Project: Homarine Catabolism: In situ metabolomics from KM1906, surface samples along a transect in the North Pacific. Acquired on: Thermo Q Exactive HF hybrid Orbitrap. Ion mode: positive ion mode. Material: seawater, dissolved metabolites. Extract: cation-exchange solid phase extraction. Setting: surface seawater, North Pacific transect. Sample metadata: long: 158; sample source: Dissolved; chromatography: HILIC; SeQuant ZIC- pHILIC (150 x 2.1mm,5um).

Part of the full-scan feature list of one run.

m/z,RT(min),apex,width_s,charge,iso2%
113.060,15.10,1.9e4,56,-,-
179.064,15.10,1.8e4,33,-,-
477.869,15.10,1.7e4,31,-,-
340.348,15.10,1.6e4,53,-,-
67.042,15.11,2.1e4,161,-,-
294.952,15.13,5.1e4,186,-,-
186.953,15.13,2.4e4,54,-,-
556.843,15.13,1.6e4,33,-,-
72.045,15.16,1.6e4,22,-,-
136.076,15.16,1.5e4,17,-,-
238.035,15.22,8.3e4,20,-,-
456.883,15.22,3.1e4,83,-,-
275.928,15.22,2.3e4,40,-,-
357.973,15.22,2.2e4,31,-,-
314.147,15.24,2.1e4,18,-,-
178.986,15.25,2.2e4,56,-,-
547.916,15.25,1.7e4,24,-,-
421.873,15.25,1.6e4,18,-,-
416.862,15.33,1.7e4,64,-,-
111.092,15.35,1.3e5,14,-,-
210.197,15.35,1.6e4,9,-,-
234.134,15.38,1.8e4,113,-,-
468.942,15.38,1.6e4,122,-,-
170.154,15.39,1.6e4,89,-,-
77.039,15.47,3.1e4,18,-,-
578.868,15.47,3.1e4,62,1,-
499.894,15.47,1.6e4,11,-,-
479.863,15.49,2.6e4,149,-,-
169.086,15.52,1.6e4,57,-,-
96.056,15.55,7.8e4,17,-,-
85.051,15.55,6.2e4,16,-,-
69.045,15.55,5.3e4,14,-,-
120.056,15.55,5.1e4,19,-,-
123.056,15.55,4.0e4,26,-,-
97.051,15.55,3.4e4,11,-,-
107.061,15.55,3.0e4,9,-,-
86.097,15.55,2.8e4,10,-,-
121.051,15.55,2.2e4,7,-,-
84.081,15.55,1.9e4,28,-,-
159.022,15.57,3.6e4,10,-,-
113.046,15.57,2.7e4,13,-,-
70.041,15.57,2.6e4,21,-,-
136.062,15.57,2.5e4,8,-,-
261.143,15.57,1.9e4,42,-,-
213.077,15.57,1.7e4,17,-,-
135.067,15.57,1.7e4,35,-,-
144.081,15.57,1.6e4,34,-,-
197.154,15.57,1.6e4,26,-,-
106.066,15.58,1.8e4,19,-,-
60.045,15.61,1.1e5,220,-,-
295.973,15.65,1.6e4,22,-,-
447.347,15.66,1.6e4,31,-,-
210.197,15.68,1.5e4,19,-,-
107.967,15.69,1.7e4,149,-,-
77.039,15.71,3.4e4,14,-,-
72.045,15.71,1.7e4,29,-,-
474.894,15.74,9.0e4,181,-,-
216.160,15.74,1.9e4,144,-,-
228.105,15.74,1.8e4,51,-,-
136.022,15.75,8.0e4,644,-,-
398.913,15.75,2.9e4,37,-,-
356.280,15.75,1.8e4,131,-,-
93.070,15.75,1.8e4,27,-,-
77.039,15.77,3.9e4,35,-,-
104.107,15.77,1.5e4,58,-,-
369.135,15.79,1.6e4,35,-,-
500.891,15.80,2.9e4,39,-,-
143.107,15.80,1.9e4,213,-,-
129.957,15.82,1.6e4,39,-,-
537.166,15.82,1.6e4,41,-,-
360.181,15.88,1.6e4,30,-,-
469.939,15.91,5.9e4,171,-,-
522.873,15.91,2.3e4,160,-,-
333.056,15.91,1.8e4,32,-,-
391.961,15.93,1.3e5,181,-,-
397.916,15.94,4.8e4,183,-,-
476.891,15.94,2.3e4,114,-,-
323.910,15.94,2.0e4,78,-,-
151.097,15.94,1.6e4,60,-,-
501.888,15.94,1.6e4,24,-,-
395.920,15.96,4.9e4,181,-,-
600.850,15.96,2.5e4,159,-,-
106.972,15.96,1.6e4,68,-,-
392.960,15.97,3.5e4,54,-,-
133.097,15.99,4.6e4,28,-,-
393.958,15.99,2.1e4,29,-,-
227.272,15.99,1.6e4,8,-,-
197.154,16.00,1.6e4,37,-,-
440.906,16.02,2.8e4,118,-,-
240.884,16.02,2.0e4,64,-,-
435.951,16.04,2.3e4,72,-,-
100.040,16.04,2.1e4,27,-,-
373.950,16.07,1.9e4,52,-,-
518.902,16.08,2.5e4,93,-,-
596.879,16.10,2.3e4,48,1,-
295.973,16.10,1.9e4,39,-,-
444.895,16.13,2.1e4,12,-,-
656.845,16.13,1.8e4,103,-,-
313.984,16.15,3.5e4,54,-,-
504.862,16.15,2.3e4,86,-,-
470.938,16.16,2.0e4,117,-,-
249.185,16.18,1.6e4,35,-,-
244.933,16.21,3.6e4,153,-,-
552.871,16.23,2.8e4,116,-,-
495.935,16.23,1.9e4,50,-,-
242.907,16.23,1.7e4,19,-,-
162.907,16.24,3.1e4,103,-,-
266.915,16.24,1.6e4,55,-,-
158.118,16.30,1.7e4,35,-,-
85.051,16.32,6.9e4,12,-,-
107.061,16.32,3.0e4,7,-,-
97.051,16.32,2.3e4,12,-,-
140.143,16.32,1.9e4,39,-,-
108.045,16.32,1.7e4,21,-,-
96.056,16.33,5.4e4,22,-,-
120.056,16.33,5.3e4,9,-,-
69.045,16.33,4.0e4,13,-,-
184.889,16.33,3.2e4,84,-,-
475.894,16.33,3.1e4,99,-,-
70.041,16.33,2.9e4,11,-,-
276.970,16.33,2.4e4,10,-,-
213.077,16.33,1.8e4,28,-,-
106.066,16.33,1.7e4,8,-,-
254.988,16.35,4.9e4,12,-,-
137.057,16.35,3.4e4,10,-,-
144.081,16.35,1.5e4,37,-,-
127.087,16.37,2.1e4,96,-,-
195.088,16.37,1.9e4,223,-,-
139.075,16.37,1.7e4,74,-,-
381.881,16.38,2.1e4,182,-,-
354.099,16.38,1.6e4,15,-,-
127.112,16.41,1.5e4,37,-,-
189.114,16.43,1.6e4,13,-,-
471.936,16.46,1.7e4,8,-,-
73.077,16.48,1.8e4,102,-,-
72.045,16.49,1.7e4,23,-,-
447.347,16.49,1.5e4,9,-,-
77.039,16.52,4.3e4,23,-,-
304.900,16.52,4.0e4,122,-,-
195.122,16.52,1.6e4,70,-,-
362.929,16.54,2.6e4,24,-,-
462.147,16.55,1.6e4,51,-,-
604.821,16.55,1.6e4,47,-,-
109.076,16.58,1.6e4,72,-,-
383.877,16.60,1.9e4,16,-,-
202.144,16.60,1.6e4,61,-,-
390.964,16.62,3.5e4,169,-,-
399.891,16.63,6.6e4,182,-,-
344.892,16.63,2.6e4,133,-,-
111.039,16.63,1.7e4,34,-,-
189.114,16.65,2.0e4,65,-,-
379.902,16.65,1.5e4,21,-,-
129.091,16.68,1.9e4,38,-,-
170.154,16.69,1.8e4,54,-,-
169.086,16.69,1.7e4,36,-,-
101.108,16.71,1.5e4,15,-,-
77.039,16.74,3.0e4,4,-,-
470.938,16.80,1.6e4,54,-,-
620.781,16.82,1.7e4,22,-,-
457.880,16.84,2.7e4,154,-,-
402.885,16.88,3.6e4,55,-,-
321.914,16.88,2.7e4,81,-,-
84.058,16.90,1.8e4,50,-,-
322.910,16.93,9.1e4,183,-,-
482.837,16.93,2.1e4,143,-,-
422.870,16.95,5.2e4,144,-,-
499.894,16.95,1.6e4,27,-,-
382.877,16.96,6.7e4,181,-,-
228.105,16.96,1.7e4,17,-,-
93.070,16.99,1.6e4,32,-,-
318.939,17.01,4.0e4,178,-,-
77.039,17.01,3.6e4,23,-,-
266.915,17.01,1.5e4,66,-,-
393.958,17.06,2.0e4,63,-,-
111.039,17.06,1.6e4,17,-,-
242.955,17.12,3.0e4,7,-,-
89.060,17.12,1.8e4,104,-,-
230.916,17.12,1.6e4,9,-,-
96.056,17.15,6.9e4,20,-,-
85.051,17.15,6.9e4,16,-,-
401.887,17.15,5.7e4,180,-,-
107.061,17.15,3.8e4,7,-,-
261.121,17.15,2.1e4,44,-,-
144.081,17.15,2.1e4,40,-,-
383.877,17.15,1.7e4,59,-,-
102.034,17.15,1.7e4,7,-,-
252.046,17.15,1.5e4,16,-,-
95.061,17.16,1.0e5,20,-,-
97.040,17.16,9.8e4,18,-,-
137.057,17.16,5.8e4,8,-,-
120.056,17.16,5.7e4,15,-,-
123.056,17.16,4.6e4,17,-,-
97.051,17.16,2.6e4,11,-,-
86.097,17.16,1.8e4,37,-,-
109.076,17.16,1.8e4,96,-,-
108.045,17.18,1.8e4,22,-,-
138.066,17.20,2.2e4,15,-,-
303.903,17.20,1.7e4,33,-,-
149.117,17.20,1.7e4,49,-,-
105.070,17.20,1.6e4,12,-,-
